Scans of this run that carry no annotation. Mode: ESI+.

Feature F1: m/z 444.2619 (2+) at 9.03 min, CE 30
+++ (>25%): 73.0288 87.0441 89.0597 103.0389 133.0859
++ (5-25%): 67.9446 67.9487 73.0652 97.4244 103.0752 109.0570 117.0547 131.0698 147.1016 177.1121 191.0914 221.1391 359.0277 404.2332 413.2395 426.7430 427.2441
+ (<5%): 80.0548 102.0675 205.1074 221.6363 243.6496 421.7536

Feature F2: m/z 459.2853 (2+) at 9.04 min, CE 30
+++ (>25%): 73.0288 89.0597 133.0858
++ (5-25%): 68.1874 73.0652 80.0548 87.0441 102.0675 117.0546 124.0805 177.1118 199.1244 221.1384 243.1511 265.1642 428.2612 428.7639 436.7745
+ (<5%): 74.0322 90.0631 97.4257 117.0907 146.0936 205.1068 229.6517 251.6640 437.2762 450.7761

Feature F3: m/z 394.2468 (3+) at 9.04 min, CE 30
+++ (>25%): 89.0597 133.0858 177.1121
++ (5-25%): 87.0441 102.0675 124.0806 146.0935 155.0990 164.1043 199.1251 221.1385 283.1750
+ (<5%): 90.0630 107.0703 111.0730 115.0754 117.0912 131.0701 134.0893 168.1068 175.0971 177.6141 178.1160 239.1480 243.1518 265.1643 459.2799 503.3054

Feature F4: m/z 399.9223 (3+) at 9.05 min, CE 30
+++ (>25%): 89.0597 133.0858 177.1121
++ (5-25%): 87.0441 102.0675 124.0806 146.0938 155.0990 199.1251 199.6263 221.1385 243.1512 265.1649 547.3307
+ (<5%): 90.0630 130.0861 131.0701 134.0890 164.1041 221.6412 229.6514 237.0751 239.1489 241.0964 255.1947 283.1745 459.2805 503.3088

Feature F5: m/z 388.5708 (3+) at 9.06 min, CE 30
+++ (>25%): 89.0598 102.0675 133.0859 177.1122
++ (5-25%): 87.0442 124.0807 146.0938 155.0991 199.1255 221.1388
+ (<5%): 90.0631 102.5693 107.0702 111.0728 131.0703 134.0889 153.5995 164.1042 168.1069 239.1483 283.1753

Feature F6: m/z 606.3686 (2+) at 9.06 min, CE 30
+++ (>25%): 87.0442 89.0598 103.0389 133.0858
++ (5-25%): 102.0676 124.0811 129.0545 131.0701 147.0652 177.1120 191.0914 199.1252 221.1387 229.6524 243.1506 251.6648 273.6782 359.1603 588.8514 589.3607 597.8567 606.3719
+ (<5%): 117.0911 207.6382 235.1183 236.6404 280.6658 575.8442

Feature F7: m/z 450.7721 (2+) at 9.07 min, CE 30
+++ (>25%): 73.0289 89.0598 133.0858
++ (5-25%): 67.8375 80.0548 87.0441 102.0675 117.0545 124.0811 177.1121 180.1017 199.1251 205.1079 221.1386 243.1513 303.1698 428.2612
+ (<5%): 73.0654 90.0631 97.4238 117.0910 131.0701 146.0935 155.0993 161.0812 228.1473 243.6506 265.1654

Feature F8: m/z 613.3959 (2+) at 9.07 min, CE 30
+++ (>25%): 87.0441 89.0597 133.0858 613.3980
++ (5-25%): 103.0389 131.0701 175.0962 177.1119 199.1262 221.1385 604.8817 605.3837 1180.7184 1181.7352
+ (<5%): 86.0602 90.0632 102.0676 117.0912 134.0894 243.1522 265.1640 283.1736 327.2008 582.3569 586.3605 590.8670 856.5385 1163.6895

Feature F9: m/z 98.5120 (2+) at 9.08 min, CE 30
+++ (>25%): 67.8070 79.0545 81.0701
++ (5-25%): 55.0371 55.0548 56.9428 57.9354 70.0656 72.9377 86.9241 87.0041 97.0094 113.9636 131.9739 147.3899 193.8722

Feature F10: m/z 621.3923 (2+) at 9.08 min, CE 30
+++ (>25%): 89.0597 133.0858 177.1120
++ (5-25%): 87.0441 102.0675 117.0908 199.1256 207.6389 221.1385 229.6517 243.1510 251.6643 273.6776 590.8655 591.3679 612.8799 613.3831 621.3973
+ (<5%): 90.0629 103.0387 124.0806 131.0701 155.0991 265.1645 295.6906 582.3517 604.3658 960.5961

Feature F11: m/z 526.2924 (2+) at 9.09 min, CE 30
+++ (>25%): 85.0285 97.0283 145.0496 416.3523 578.4052 579.4077
++ (5-25%): 73.0289 87.0441 89.0596 91.0388 115.0389 127.0388 133.0498 163.0599 255.2106 295.1023 325.1127 417.3567 560.3923
+ (<5%): 97.4210 97.4271 133.0856 161.1328 241.0699 259.0816 578.3131 580.4150 740.4570

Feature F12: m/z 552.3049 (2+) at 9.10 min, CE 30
+++ (>25%): 87.0442 89.0598 103.0390 133.0860
++ (5-25%): 80.0546 97.4232 102.0677 103.0752 124.0807 131.0701 147.0653 175.0969 177.1124 191.0913 199.1253 221.1389 228.1278 235.1174 237.0762 250.1408
+ (<5%): 113.0596 117.0907 129.0547 146.0936 206.1151 238.0798 239.0816 272.1532

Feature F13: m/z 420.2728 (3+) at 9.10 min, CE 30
+++ (>25%): 89.0598 133.0859 177.1122
++ (5-25%): 87.0441 97.4218 102.0676 117.0549 124.0808 155.0988 199.1252 199.6276 221.1385 243.1509 408.9221 409.2574
+ (<5%): 90.0634 97.4284 103.0389 131.0707 134.0894 146.0935 177.6142 243.6523 251.6647 265.1649 283.1748 403.2472 547.3333

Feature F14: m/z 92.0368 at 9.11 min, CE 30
+++ (>25%): 52.0188 89.0020

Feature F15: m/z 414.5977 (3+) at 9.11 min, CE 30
+++ (>25%): 87.0441 89.0597 133.0858 177.1120
++ (5-25%): 102.0674 124.0809 131.0700 146.0936 155.0991 199.1249 221.1384 221.6396 243.1515 265.1647
+ (<5%): 90.0631 97.4258 117.0910 164.1042 175.0961 178.1153 199.6267 207.6378 229.6514 251.6633 283.1748 327.2003 547.3323 591.3591

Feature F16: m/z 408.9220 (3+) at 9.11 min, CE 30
+++ (>25%): 89.0597 102.0675 133.0859 177.1121
++ (5-25%): 87.0441 124.0808 146.0939 155.0990 168.1069 199.1254 221.1387 283.1756 352.2243
+ (<5%): 90.0631 102.5692 131.0704 133.5878 134.0891 164.1048 177.6133 239.1472 243.1510 243.6533 265.1646 334.2118 362.1715 459.2820 547.3322

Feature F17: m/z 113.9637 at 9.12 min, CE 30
+++ (>25%): 97.4231
++ (5-25%): 53.1803 57.4209 63.0685 65.8176 86.0905 98.3998 110.8615

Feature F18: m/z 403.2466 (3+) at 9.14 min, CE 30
+++ (>25%): 89.0597 102.0675 133.0859 177.1121
++ (5-25%): 87.0441 111.0730 124.0807 146.0935 155.0990 164.1044 199.1252 221.1385
+ (<5%): 90.0631 97.4254 117.0912 130.0861 131.0705 133.5876 134.0888 144.5941 153.5988 159.1015 168.1069 175.0969 239.1486 265.1649 283.1756 327.2005

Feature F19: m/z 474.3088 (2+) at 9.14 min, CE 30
+++ (>25%): 89.0597 103.0752 133.0857
++ (5-25%): 73.0288 73.0652 87.0441 131.0705 147.1018 177.1124 214.6467 221.1385 236.6586 465.7961 466.2969 474.3149
+ (<5%): 80.0547 86.0965 90.0629 103.0386 107.0703 134.0896 175.0978 199.1244 243.1504 251.6642 309.1907 771.7355 870.3673

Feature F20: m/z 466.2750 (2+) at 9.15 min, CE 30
+++ (>25%): 73.0288 87.0441 89.0597 103.0389 133.0858
++ (5-25%): 103.0752 109.0569 117.0544 131.0699 147.0649 177.1115 180.1019 243.6491 303.1696 443.7635 448.7563 449.2565
+ (<5%): 73.0651 80.0549 90.0629 117.0911 147.1017 175.0966 191.0903 221.1377 235.1184 265.6633 426.2447

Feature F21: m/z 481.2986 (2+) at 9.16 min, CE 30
+++ (>25%): 73.0289 89.0598 133.0858
++ (5-25%): 67.7748 67.7790 73.0652 80.0547 87.0442 102.0675 117.0545 177.1120 199.1253 205.1070 221.1385 229.6516 243.1518 450.2747 458.7882 459.2871 481.3028
+ (<5%): 124.0805 131.0701 207.6385 265.1648 450.7763 454.2846 472.7895 473.2892

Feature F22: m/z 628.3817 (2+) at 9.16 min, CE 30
+++ (>25%): 87.0441 89.0598 103.0389 133.0859 177.1122 610.8643 628.3834
++ (5-25%): 102.0676 109.0571 117.0909 129.0547 131.0704 147.0652 175.0965 191.0912 199.1245 207.6385 221.1384 229.6523 243.1518 251.6643 273.6772 611.3654 619.8708 620.3708
+ (<5%): 97.4256 124.0806 235.1173

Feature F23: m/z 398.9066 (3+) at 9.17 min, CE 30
+++ (>25%): 87.0442 89.0598 103.0390 133.0859 177.1122
++ (5-25%): 101.0598 102.0675 111.0440 124.0806 129.0548 131.0703 146.0937 147.0652 155.0990 199.1257 206.1152 221.1391 228.1288 283.1750
+ (<5%): 103.0753 109.0573 134.0896 175.0963 184.1019 235.1167 243.1516 255.1948 352.1865

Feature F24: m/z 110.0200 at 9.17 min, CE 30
+++ (>25%): 67.8793 97.4265
++ (5-25%): 62.4655 75.6392

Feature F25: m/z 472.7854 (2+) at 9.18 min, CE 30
+++ (>25%): 73.0289 89.0598 133.0859 177.1141
++ (5-25%): 68.0737 70.0657 72.0812 80.0547 84.0811 86.0966 87.0442 97.4264 101.0597 102.0677 103.0389 117.0546 120.0808 124.0808 129.1022 155.0994 177.1010 199.1254 221.1387 243.1514 573.3561 606.8577
+ (<5%): 146.0938 450.2766

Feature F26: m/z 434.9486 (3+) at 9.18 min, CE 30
+++ (>25%): 133.0859 177.1122 221.1385
++ (5-25%): 90.0631 97.4261 102.0675 103.0390 117.0545 124.0805 131.0704 155.0993 199.1255 199.6270 207.6390 229.6521 243.1518 243.6521 251.6654 265.1660 283.1756 423.5981 423.9308 547.3344
+ (<5%): 117.0912 168.1068 175.0967 408.9204 503.3127

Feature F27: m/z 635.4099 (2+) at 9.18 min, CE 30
+++ (>25%): 89.0598 133.0859 177.1123 635.4092
++ (5-25%): 103.0390 117.0911 131.0702 134.0892 175.0964 199.1251 213.1233 221.1388 626.8959 627.4002 1224.7598
+ (<5%): 90.0630 102.0676 113.0598 147.0648 229.6522 243.1513 265.1664 283.1754 353.2173 397.2430 627.9001 900.5629 1225.7509

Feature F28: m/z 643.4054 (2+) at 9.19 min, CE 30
+++ (>25%): 89.0598 133.0859 177.1122 634.8925
++ (5-25%): 102.0675 117.0912 124.0809 199.1257 207.6385 221.1384 229.6518 243.1521 251.6650 273.6775 612.8796 635.3945 643.4068
+ (<5%): 90.0632 97.4236 131.0699 134.0888 155.0993 265.1640 295.6909 613.3844 626.3815 872.5420 1004.6260

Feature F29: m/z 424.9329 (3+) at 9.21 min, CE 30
+++ (>25%): 89.0597 103.0389 133.0858 177.1120
++ (5-25%): 90.0631 102.0674 109.0573 117.0911 124.0807 129.0544 131.0701 134.0891 147.0653 153.0834 155.0989 175.0970 191.0916 199.1251 221.1385 229.6521 235.1182 243.1515 407.5780 407.9125
+ (<5%): 146.0936 178.1154 207.6381 221.6404

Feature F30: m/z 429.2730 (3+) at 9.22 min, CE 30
+++ (>25%): 89.0597 133.0858 177.1121 221.1386
++ (5-25%): 102.0674 124.0806 131.0699 146.0937 155.0990 199.1251 199.6269 221.6405 243.1515 265.1646 283.1748
+ (<5%): 90.0629 117.0910 134.0892 175.0968 177.6142 178.1162 207.6384 229.6517 239.1488 251.6644 327.2015 547.3329 635.3819

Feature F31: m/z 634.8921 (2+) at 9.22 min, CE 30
+++ (>25%): 89.0597 133.0858 177.1121
++ (5-25%): 102.0675 103.0390 117.0909 131.0703 199.1251 207.6386 221.1385 229.6518 243.1516 251.6644
+ (<5%): 124.0805 134.0893 155.0991 175.0963 213.1233 265.1645 273.6780 283.1744 327.2014 353.2180 634.8914 916.5729 960.5950 1004.6152 1048.6517

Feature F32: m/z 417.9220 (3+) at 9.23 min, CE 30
+++ (>25%): 89.0597 102.0675 133.0858 177.1121
++ (5-25%): 87.0442 124.0806 146.0938 155.0990 164.1043 199.1251 221.1383 283.1754 294.1359
+ (<5%): 90.0630 102.5691 111.0731 117.0910 124.5824 130.0865 131.0700 134.0894 153.5989 168.1068 175.0962 175.6120 177.6138 199.6268 239.1483

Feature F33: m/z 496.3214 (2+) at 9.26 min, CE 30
+++ (>25%): 89.0598 103.0754 133.0860 184.0734
++ (5-25%): 73.0287 73.0652 86.0965 87.0443 97.4265 102.0675 104.1070 125.0001 147.1016 177.1126 214.6463 221.1390 229.6519 236.6596 258.6725 273.6779 478.2926 487.8102 488.3105
+ (<5%): 97.4196 124.0808 243.1513 479.2964 755.4765

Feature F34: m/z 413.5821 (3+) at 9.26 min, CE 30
+++ (>25%): 87.0442 89.0598 103.0390 133.0859 177.1123
++ (5-25%): 102.0676 117.0911 124.0807 129.0545 131.0702 146.0940 147.0655 155.0992 175.0966 184.1019 199.1251 221.1387 228.1282 243.1510 397.2807
+ (<5%): 97.4217 109.0574 155.1183 164.1044 175.1332 191.0919 250.1411 265.1643

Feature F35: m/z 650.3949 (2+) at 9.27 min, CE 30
+++ (>25%): 103.0389 133.0858 177.1121 632.8767 650.3973
++ (5-25%): 102.0672 103.0752 117.0910 124.0805 129.0547 131.0702 147.0654 175.0963 191.0912 199.1249 207.6388 221.1385 229.6519 243.1511 251.6646 258.6554 265.1645 273.6776 295.6914 619.8694 633.3809 641.8829 642.3846

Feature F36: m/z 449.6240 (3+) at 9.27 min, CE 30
+++ (>25%): 133.0858 177.1119 221.1385
++ (5-25%): 102.0675 103.0388 117.0545 117.0909 124.0810 131.0702 134.0890 146.0939 155.0990 199.1256 207.6384 221.6401 229.6519 243.1515 251.6636 265.1646 438.2704 438.6068 635.3844
+ (<5%): 199.6265 273.6772 283.1749 327.2002 423.9327 547.3314

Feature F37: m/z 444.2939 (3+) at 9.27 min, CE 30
+++ (>25%): 133.0858 177.1120
++ (5-25%): 102.0675 103.0391 124.0806 131.0702 134.0894 146.0941 155.0986 199.1249 221.1385 229.6523 243.1521 251.6646 265.1650 283.1758 634.8944 635.3912 643.4051
+ (<5%): 97.4236 113.0595 117.0912 175.0604 175.0966 207.6387 221.6399 230.1532 359.0284

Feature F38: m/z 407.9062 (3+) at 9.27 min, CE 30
+++ (>25%): 87.0442 89.0598 102.0676 103.0390 133.0859 177.1121
++ (5-25%): 103.0754 109.0573 124.0809 129.0545 131.0702 134.0894 146.0934 155.0990 164.1053 168.1068 199.1250 221.1385 283.1756 352.2224
+ (<5%): 90.0631 97.4244 117.0912 147.0655 175.0966 184.1018 191.0910 199.6272

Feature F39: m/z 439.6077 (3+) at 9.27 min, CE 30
+++ (>25%): 103.0390 133.0860 177.1123
++ (5-25%): 102.0676 109.0572 117.0910 124.0810 129.0544 131.0705 147.0654 153.0830 155.0991 175.0967 191.0910 199.1256 207.6386 221.1381 229.6522 243.1518 251.6641 265.1646 422.2543 422.5874 428.2596
+ (<5%): 134.0894 146.0939 178.1157 273.6770

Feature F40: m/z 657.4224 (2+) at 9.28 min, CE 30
+++ (>25%): 133.0859 177.1122 657.4163
++ (5-25%): 97.4254 102.0676 103.0390 117.0911 124.0807 131.0705 134.0892 199.1252 221.1390 229.6523 251.6640 456.2161 639.3043 648.9073 649.4058 1268.7771
+ (<5%): 113.0599 155.0992 175.0966 236.0915 243.1517 283.1754 634.8930 1251.7441 1269.7659

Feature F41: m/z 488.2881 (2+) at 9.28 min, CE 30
+++ (>25%): 73.0289 87.0442 89.0598 103.0390 133.0858
++ (5-25%): 97.4215 102.0676 103.0753 117.0545 131.0703 147.0652 177.1124 205.1075 243.6506 265.6613 470.7712 471.2704 488.2841
+ (<5%): 109.0573 129.0547 147.1013 175.0966 191.0914 199.1250 221.1387 221.6366 243.1526 456.7704

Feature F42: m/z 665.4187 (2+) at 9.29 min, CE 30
+++ (>25%): 133.0858 177.1121 656.9056 665.4192
++ (5-25%): 102.0674 117.0908 124.0806 131.0702 199.1259 207.6389 221.1386 229.6517 243.1511 251.6650 273.6779 295.6916 634.8963 648.3950 657.4080 960.5912
+ (<5%): 113.0596 155.0994 175.0966 265.1645 283.1753 916.5700 1048.6517 1092.6694

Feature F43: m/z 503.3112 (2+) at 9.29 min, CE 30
+++ (>25%): 73.0288 89.0597 133.0858
++ (5-25%): 73.0651 80.0548 86.0602 87.0441 102.0674 117.0545 124.0807 177.1121 199.1251 205.1075 221.1386 229.6515 243.1517 243.6510 251.6640 472.2890 480.8013 481.3037 494.7992 503.3085
+ (<5%): 117.0911 146.0939 265.1646 472.7904 475.2908

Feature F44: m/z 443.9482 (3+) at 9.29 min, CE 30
+++ (>25%): 133.0859 177.1122 221.1386
++ (5-25%): 102.0676 124.0807 131.0704 134.0892 146.0938 155.0990 164.1042 175.0601 199.1255 229.6515 243.1513 251.6657 265.1645
+ (<5%): 103.0390 117.0911 153.5994 175.0964 207.6388 221.6407 239.1494 283.1763 327.2016 547.3308 591.3619 635.3852

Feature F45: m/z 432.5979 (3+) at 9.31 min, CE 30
+++ (>25%): 102.0675 133.0858 177.1121
++ (5-25%): 124.0807 131.0703 146.0937 155.0990 164.1045 168.1064 199.1255 221.1385
+ (<5%): 90.0631 97.4269 102.5691 103.0389 111.0729 133.5873 134.0890 166.6068 175.0962 175.6123 177.6136 180.1020 239.1481 265.1641 283.1746 327.2016 547.3281

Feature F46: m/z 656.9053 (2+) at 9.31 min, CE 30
+++ (>25%): 133.0858 177.1121
++ (5-25%): 102.0674 103.0389 117.0910 124.0809 131.0702 155.0993 175.0961 199.1252 207.6386 221.1385 229.6519 243.1513 251.6648 265.1650
+ (<5%): 113.0594 134.0892 146.0933 273.6768 283.1746 309.1933 327.2015 353.2180 656.9088 960.5892 1004.6151 1048.6541

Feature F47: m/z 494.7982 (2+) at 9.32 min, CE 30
+++ (>25%): 73.0288 89.0597 133.0858
++ (5-25%): 80.0547 87.0441 102.0676 117.0545 177.1119 199.1251 205.1072 221.1383 243.1515
+ (<5%): 73.0652 74.0322 90.0631 107.0701 117.0910 124.0808 130.0860 131.0701 134.0889 155.0990 161.0809 221.6389 229.6518 265.1640 283.1743 472.2901

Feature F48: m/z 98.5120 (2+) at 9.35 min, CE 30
+++ (>25%): 79.0545 81.0701 87.0041
++ (5-25%): 53.0394 55.0549 57.9354 64.9049 66.2452 67.4770 69.8522 70.0655 71.0494 72.9375 78.9066 90.9476 96.0096 113.9637 114.8390 116.9948 131.9739 136.1377 176.2456

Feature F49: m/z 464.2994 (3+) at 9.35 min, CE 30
+++ (>25%): 133.0858 177.1121 221.1385
++ (5-25%): 102.0675 124.0810 131.0702 146.0936 155.0990 199.1251 229.6519 243.1512 251.6643 265.1646 438.2728 453.2820
+ (<5%): 103.0388 117.0546 134.0893 164.1043 221.6398 243.6528 283.1752 353.2169 438.6083 452.9488 547.3356 568.8510 591.3613

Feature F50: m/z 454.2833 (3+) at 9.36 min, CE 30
+++ (>25%): 103.0389 133.0858 177.1120
++ (5-25%): 97.4248 102.0675 109.0570 117.0911 124.0808 129.0548 131.0702 134.0893 146.0940 147.0649 153.0833 155.0991 175.0963 191.0917 199.1255 221.1385 221.6409 229.6514 235.1180 243.1504 251.6653 265.1651 436.9298 437.2647 437.5988

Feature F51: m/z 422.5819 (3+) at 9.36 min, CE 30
+++ (>25%): 89.0598 102.0675 103.0389 133.0858 177.1121
++ (5-25%): 103.0753 124.0807 131.0703 146.0937 155.0991 175.0967 199.1253 221.1386 283.1753
+ (<5%): 90.0630 109.0571 129.0545 134.0891 147.0653 153.0835 164.1036 168.1070 184.1013 190.1196 206.1150 235.1172 239.1489 243.1516

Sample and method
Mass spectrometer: Thermo Scientific Q Exactive Plus
